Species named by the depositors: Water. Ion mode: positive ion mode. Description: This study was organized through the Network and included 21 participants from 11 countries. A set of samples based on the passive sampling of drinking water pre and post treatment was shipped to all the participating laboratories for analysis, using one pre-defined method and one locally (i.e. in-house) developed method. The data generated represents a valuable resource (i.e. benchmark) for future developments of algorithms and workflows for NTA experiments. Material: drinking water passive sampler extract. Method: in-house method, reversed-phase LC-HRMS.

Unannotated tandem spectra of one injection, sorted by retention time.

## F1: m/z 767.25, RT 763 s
{328.265: 999 / 329.270: 203 / 346.277: 193 / 117.073: 141 / 286.221: 109 / 368.261: 91 / 338.050: 68 / 368.270: 66 / 347.283: 51 / 330.264: 45 / 338.061: 45 / 340.045: 44 / 330.269: 43 / 340.053: 43 / 75.026: 34 / 391.051: 34 / 328.290: 31 / 336.054: 30}

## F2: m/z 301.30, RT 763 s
{75.027: 999 / 286.220: 929 / 287.219: 226 / 242.232: 184 / 288.216: 79 / 258.192: 70 / 117.072: 65 / 76.028: 61 / 88.055: 60 / 286.197: 44 / 77.020: 37 / 243.228: 37 / 258.178: 32 / 74.042: 28 / 118.030: 28 / 71.087: 23 / 85.104: 23 / 89.060: 23}

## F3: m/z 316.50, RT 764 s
{75.026: 999 / 256.206: 909 / 118.032: 395 / 258.181: 370 / 274.217: 280 / 257.214: 246 / 75.021: 245 / 117.072: 158 / 74.042: 123 / 256.183: 89 / 259.190: 87 / 69.069: 70 / 76.027: 70 / 87.044: 70 / 89.059: 70 / 258.217: 70 / 260.193: 70 / 272.198: 70}

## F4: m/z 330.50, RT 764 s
{75.026: 999 / 286.218: 308 / 117.072: 280 / 76.026: 216 / 242.230: 125 / 287.221: 122 / 328.264: 83 / 77.023: 80 / 118.073: 39 / 288.219: 33 / 243.230: 26 / 288.226: 22}

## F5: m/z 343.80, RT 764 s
{75.026: 999 / 286.218: 895 / 287.221: 256 / 117.073: 244 / 242.230: 138 / 230.212: 58 / 76.026: 57 / 76.028: 56 / 288.216: 55 / 288.224: 54 / 230.208: 53 / 230.216: 53 / 328.269: 41 / 77.022: 28 / 243.232: 26 / 328.276: 25 / 230.202: 24 / 77.025: 23}

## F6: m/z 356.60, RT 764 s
{75.024: 999 / 256.210: 956 / 286.220: 490 / 118.032: 431 / 274.224: 311 / 274.212: 295 / 257.216: 263 / 352.283: 246 / 117.073: 169 / 200.202: 154 / 300.199: 108 / 256.235: 99 / 128.093: 93 / 286.187: 78 / 74.038: 77 / 77.022: 77 / 120.028: 77 / 144.049: 77}

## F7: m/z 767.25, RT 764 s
{328.266: 999 / 329.269: 168 / 346.276: 167 / 117.072: 106 / 286.218: 101 / 368.260: 87 / 347.276: 37 / 330.270: 34 / 338.047: 34 / 340.046: 30 / 75.027: 25 / 391.053: 24 / 369.257: 21 / 352.291: 21}

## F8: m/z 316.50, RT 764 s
{75.026: 999 / 256.213: 538 / 118.032: 278 / 258.183: 200 / 274.215: 152 / 257.212: 123 / 74.040: 85 / 76.025: 76 / 74.047: 68 / 89.060: 57 / 92.052: 57 / 117.067: 57 / 300.199: 57 / 77.023: 47 / 119.034: 47 / 272.200: 47 / 275.218: 47 / 71.084: 38}

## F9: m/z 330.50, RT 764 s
{75.026: 999 / 286.218: 307 / 117.072: 244 / 76.026: 196 / 242.228: 122 / 287.221: 119 / 77.024: 77 / 328.266: 74 / 118.075: 34 / 288.221: 29 / 288.217: 25}

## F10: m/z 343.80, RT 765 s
{75.026: 999 / 286.218: 473 / 117.072: 180 / 287.221: 176 / 242.228: 79 / 230.213: 34 / 76.026: 34 / 288.217: 31 / 288.224: 29 / 76.029: 29 / 328.269: 28}

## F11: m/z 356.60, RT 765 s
{256.211: 999 / 75.026: 892 / 286.223: 416 / 118.031: 403 / 274.222: 246 / 257.212: 220 / 274.210: 194 / 352.286: 168 / 200.202: 130 / 117.073: 116 / 74.042: 103 / 182.190: 103 / 300.209: 103 / 286.242: 80 / 76.027: 78 / 275.222: 78 / 256.165: 67 / 254.867: 65}

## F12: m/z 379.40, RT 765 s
{75.026: 999 / 368.258: 858 / 256.208: 694 / 286.221: 592 / 117.075: 359 / 118.029: 357 / 328.266: 293 / 274.217: 260 / 369.257: 245 / 287.224: 191 / 300.197: 180 / 257.207: 158 / 329.269: 98 / 318.207: 90 / 370.261: 90 / 274.203: 83 / 200.198: 82 / 81.068: 73}

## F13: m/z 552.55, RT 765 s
{286.218: 999 / 346.281: 486 / 328.261: 386 / 117.072: 344 / 75.027: 235 / 287.224: 202 / 368.252: 171 / 438.173: 163 / 368.263: 155 / 347.282: 132 / 347.271: 125 / 262.041: 123 / 329.274: 109 / 133.086: 101 / 399.150: 88 / 440.160: 87 / 304.226: 80 / 358.156: 80}

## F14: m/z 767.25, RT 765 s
{328.266: 999 / 329.269: 179 / 346.278: 173 / 117.072: 101 / 286.221: 91 / 368.258: 77 / 368.263: 72 / 338.049: 47 / 330.268: 42 / 347.282: 41 / 368.274: 39 / 330.273: 38 / 330.260: 32 / 340.052: 30 / 336.050: 29 / 340.044: 28 / 330.281: 27 / 352.283: 23}

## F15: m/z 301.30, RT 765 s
{286.218: 999 / 75.026: 879 / 287.216: 312 / 242.230: 178 / 288.224: 68 / 76.026: 53 / 258.185: 50 / 117.076: 47 / 88.056: 42 / 77.022: 42 / 288.212: 40 / 243.234: 37 / 256.213: 37 / 71.087: 27 / 118.030: 27 / 71.082: 22}

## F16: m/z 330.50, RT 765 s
{75.026: 999 / 286.218: 261 / 117.072: 203 / 76.026: 146 / 242.228: 96 / 287.221: 89 / 328.264: 61 / 77.023: 58 / 118.073: 29 / 288.216: 21}

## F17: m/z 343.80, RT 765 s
{75.026: 999 / 286.218: 887 / 287.221: 565 / 117.073: 259 / 242.230: 131 / 76.025: 67 / 288.221: 61 / 230.212: 57 / 328.266: 51 / 288.214: 45 / 230.206: 43 / 288.209: 34 / 243.234: 34 / 77.022: 31 / 243.228: 22 / 328.253: 20 / 118.072: 20}

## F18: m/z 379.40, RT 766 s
{75.026: 999 / 256.210: 728 / 286.220: 699 / 368.258: 698 / 118.029: 347 / 117.073: 328 / 328.266: 262 / 287.221: 233 / 274.224: 233 / 369.260: 230 / 369.271: 175 / 300.192: 171 / 257.209: 146 / 318.206: 108 / 329.264: 108 / 242.226: 100 / 300.211: 94 / 76.026: 85}

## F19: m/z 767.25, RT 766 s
{328.266: 999 / 346.276: 144 / 329.269: 142 / 117.073: 81 / 286.218: 81 / 368.260: 68 / 347.284: 33 / 338.047: 33 / 330.268: 31 / 340.047: 23 / 75.026: 21 / 369.263: 20}

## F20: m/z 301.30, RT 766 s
{75.025: 999 / 286.220: 853 / 287.221: 250 / 242.228: 156 / 76.026: 77 / 288.212: 50 / 258.190: 50 / 117.071: 47 / 88.059: 39 / 74.043: 38 / 243.232: 36 / 118.030: 31 / 71.086: 31 / 256.213: 26 / 77.024: 25 / 287.250: 21}

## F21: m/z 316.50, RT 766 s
{75.027: 999 / 256.206: 628 / 256.210: 526 / 256.215: 509 / 118.029: 320 / 118.032: 296 / 256.219: 280 / 274.212: 208 / 256.224: 205 / 256.197: 203 / 257.207: 183 / 258.188: 183 / 274.217: 146 / 74.041: 134 / 274.222: 134 / 274.224: 134 / 274.229: 110 / 258.199: 98}

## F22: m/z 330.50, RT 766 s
{75.025: 999 / 286.218: 346 / 287.219: 220 / 287.224: 219 / 117.071: 202 / 76.026: 150 / 242.230: 124 / 328.266: 72 / 77.021: 60 / 118.073: 33 / 288.219: 25}

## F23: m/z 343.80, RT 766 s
{75.025: 999 / 286.218: 507 / 117.073: 167 / 287.221: 154 / 242.230: 87 / 76.027: 36 / 288.221: 34 / 230.210: 34 / 328.269: 24 / 243.234: 23 / 328.259: 21}

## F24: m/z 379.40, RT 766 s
{368.261: 999 / 75.027: 789 / 256.208: 594 / 286.220: 581 / 117.071: 388 / 369.265: 327 / 118.030: 239 / 328.259: 232 / 328.271: 224 / 287.224: 219 / 274.219: 208 / 300.199: 140 / 368.282: 123 / 149.019: 109 / 257.221: 109 / 370.264: 102 / 286.240: 92 / 74.039: 91}

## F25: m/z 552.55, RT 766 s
{286.220: 999 / 346.278: 427 / 117.073: 423 / 328.266: 347 / 75.027: 205 / 287.224: 201 / 368.261: 155 / 347.271: 132 / 286.240: 129 / 347.282: 115 / 329.274: 110 / 438.168: 110 / 117.081: 86 / 133.083: 79 / 399.150: 79 / 304.233: 67 / 403.147: 67 / 186.217: 61}

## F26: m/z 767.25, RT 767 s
{328.266: 999 / 329.269: 184 / 346.276: 155 / 286.220: 123 / 117.073: 114 / 368.261: 109 / 338.052: 74 / 340.047: 57 / 336.053: 46 / 330.265: 40 / 347.274: 37 / 391.053: 36 / 446.054: 31 / 393.041: 31 / 287.224: 27 / 352.283: 27 / 444.060: 26 / 369.265: 26}

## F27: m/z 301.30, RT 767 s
{286.218: 999 / 75.027: 950 / 287.219: 291 / 242.232: 188 / 288.224: 76 / 76.027: 74 / 288.212: 68 / 117.072: 61 / 88.058: 51 / 258.190: 50 / 74.042: 43 / 77.023: 34 / 118.028: 31 / 243.226: 31 / 71.085: 28 / 256.213: 28 / 214.198: 21}

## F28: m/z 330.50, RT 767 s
{75.025: 999 / 286.218: 335 / 117.072: 228 / 76.026: 207 / 242.228: 134 / 287.221: 119 / 328.264: 82 / 77.023: 80 / 118.072: 33 / 288.217: 30 / 288.224: 23}

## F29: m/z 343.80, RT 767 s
{75.026: 999 / 286.218: 657 / 287.219: 211 / 117.073: 202 / 242.228: 114 / 288.219: 50 / 76.027: 48 / 230.208: 44 / 230.215: 42 / 76.025: 41 / 288.214: 41 / 328.264: 36 / 288.229: 34 / 328.272: 30}

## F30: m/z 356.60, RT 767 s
{75.026: 999 / 256.208: 979 / 286.221: 538 / 118.029: 420 / 274.217: 303 / 352.284: 221 / 117.073: 183 / 274.233: 159 / 257.207: 155 / 200.202: 130 / 352.297: 130 / 242.232: 104 / 256.231: 98 / 300.202: 91 / 256.181: 79 / 74.041: 65 / 89.060: 65 / 182.186: 65}
